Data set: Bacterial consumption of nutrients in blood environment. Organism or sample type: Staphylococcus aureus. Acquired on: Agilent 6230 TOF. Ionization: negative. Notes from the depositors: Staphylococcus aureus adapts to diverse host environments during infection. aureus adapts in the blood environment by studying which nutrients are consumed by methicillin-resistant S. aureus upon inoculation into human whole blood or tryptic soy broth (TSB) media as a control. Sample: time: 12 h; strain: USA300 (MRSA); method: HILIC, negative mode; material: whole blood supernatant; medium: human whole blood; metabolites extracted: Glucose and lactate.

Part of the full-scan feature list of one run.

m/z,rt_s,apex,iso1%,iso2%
490.875,1089,8.4e3,-,-
656.871,1089,7.9e3,-,-
308.924,1090,8.3e3,-,-
157.006,1091,7.9e3,-,-
362.887,1092,1.7e4,-,-
175.965,1092,7.3e3,-,-
335.929,1092,7.0e3,-,-
524.828,1092,6.0e3,-,-
122.975,1092,6.0e3,-,-
484.873,1093,8.9e3,-,-
290.996,1093,7.6e3,-,-
452.859,1093,7.3e3,-,-
358.906,1093,6.1e3,-,-
252.932,1094,7.0e3,-,-
222.947,1094,6.4e3,-,-
360.895,1096,6.8e3,-,-
276.923,1097,7.1e3,-,-
456.881,1097,6.8e3,-,-
336.920,1097,6.4e3,-,-
450.858,1097,6.4e3,-,-
214.025,1099,6.1e3,-,-
534.858,1100,6.2e3,-,-
318.933,1101,8.4e3,-,-
454.860,1101,7.5e3,-,-
446.875,1101,6.7e3,-,-
190.932,1102,8.1e3,-,-
582.839,1102,6.3e3,-,-
1037.999,1103,8.2e3,-,-
464.847,1103,6.6e3,-,-
90.135,1104,1.5e4,-,-
460.867,1104,7.5e3,-,-
456.874,1104,7.4e3,-,-
505.880,1104,6.7e3,-,-
91.563,1105,7.7e3,-,-
444.885,1106,8.4e3,-,-
398.906,1107,8.1e3,-,-
217.017,1107,6.1e3,-,-
240.932,1108,1.1e4,-,-
474.885,1109,7.8e3,-,-
506.866,1110,9.0e3,-,-
